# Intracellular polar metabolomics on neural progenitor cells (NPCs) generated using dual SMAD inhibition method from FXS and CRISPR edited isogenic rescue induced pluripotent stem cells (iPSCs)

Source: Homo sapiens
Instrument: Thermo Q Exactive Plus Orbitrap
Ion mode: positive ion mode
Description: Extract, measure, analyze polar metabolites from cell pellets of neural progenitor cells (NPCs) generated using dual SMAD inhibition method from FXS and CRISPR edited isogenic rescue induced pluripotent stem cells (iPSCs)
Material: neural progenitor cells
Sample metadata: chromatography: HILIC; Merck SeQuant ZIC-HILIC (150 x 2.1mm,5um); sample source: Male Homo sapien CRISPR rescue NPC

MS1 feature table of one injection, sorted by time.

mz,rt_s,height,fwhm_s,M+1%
255.155,780,4.1e4,12,-
298.197,781,1.0e5,35,-
91.054,781,9.5e4,20,-
254.092,781,8.5e4,22,-
180.065,781,4.9e4,12,-
206.081,781,4.6e4,33,-
128.143,781,4.2e4,33,-
292.198,781,3.9e4,14,-
292.186,782,1.5e5,53,-
252.191,782,9.8e4,116,-
118.090,782,6.8e4,30,-
316.190,782,5.8e4,25,-
103.123,782,5.0e4,133,-
188.139,782,4.9e4,22,-
154.050,782,4.4e4,13,-
147.092,782,4.4e4,39,-
175.125,784,3.1e5,14,-
118.090,784,9.8e4,14,-
175.045,784,5.1e4,13,-
827.919,784,5.0e4,35,-
178.134,784,4.8e4,26,-
114.105,784,3.1e4,16,-
709.791,785,8.6e4,23,-
88.073,785,8.2e4,53,-
198.124,785,6.1e4,14,-
120.081,785,4.8e4,10,-
130.159,787,7.9e5,19,-
70.066,787,6.1e5,9,-
118.082,787,8.5e4,19,-
131.101,787,7.1e4,23,-
201.972,787,6.1e4,171,-
184.108,787,4.8e4,10,-
210.112,787,4.8e4,85,-
168.102,787,4.6e4,38,-
117.139,787,3.7e4,16,-
126.103,788,2.4e5,12,-
162.102,788,5.9e4,35,-
428.036,788,5.4e4,12,-
126.128,788,5.0e4,13,-
122.060,788,4.9e4,19,-
272.185,788,4.3e4,40,-
110.073,788,4.3e4,13,-
95.061,790,7.8e5,120,-
91.055,790,1.0e5,14,-
365.206,790,4.2e4,42,-
709.933,791,6.9e4,33,-
165.070,791,4.8e4,55,-
309.094,791,4.2e4,12,-
126.066,791,4.1e4,14,-
279.101,793,4.5e4,20,-
229.166,794,3.0e5,19,-
131.129,794,1.7e5,26,-
113.091,794,1.5e5,20,-
247.176,794,1.4e5,16,-
115.050,794,4.7e4,12,-
248.197,794,4.2e4,25,-
127.087,795,4.8e5,14,-
206.067,797,4.8e4,32,-
216.087,797,4.6e4,42,-
147.068,797,4.0e4,22,-
132.089,797,3.9e4,16,-
154.072,798,3.5e4,13,-
227.102,798,3.4e4,12,-
130.159,800,7.5e5,9,-
126.103,800,2.7e5,10,-
118.091,800,7.8e4,26,-
156.077,800,7.2e4,48,-
136.067,800,5.0e4,30,-
215.158,800,5.0e4,13,-
71.069,800,4.6e4,142,-
278.248,800,4.2e4,12,-
101.060,801,5.0e4,19,-
109.101,801,5.0e4,36,-
113.035,801,3.7e4,10,-
132.113,801,3.6e4,10,-
127.087,804,5.0e5,20,-
74.095,804,4.1e4,9,-
198.080,806,1.4e5,7,-
710.219,806,5.1e4,10,-
223.108,806,4.9e4,36,-
124.112,806,4.3e4,23,-
178.086,806,4.2e4,36,-
157.028,807,5.2e4,13,-
259.950,807,3.8e4,12,-
107.107,807,3.5e4,12,-
152.082,808,5.3e4,32,-
182.129,811,5.3e4,165,-
188.139,811,4.1e4,30,-
225.144,811,4.0e4,27,-
208.165,811,3.5e4,12,-
163.144,813,4.7e4,88,-
177.095,813,4.3e4,32,-
313.175,813,4.3e4,10,-
193.122,813,3.9e4,26,-
158.117,814,4.3e4,30,-
172.169,814,4.0e4,39,-
126.103,816,2.9e5,42,-
213.094,816,4.6e4,38,-
133.079,816,4.5e4,26,-
116.118,816,4.4e4,80,-
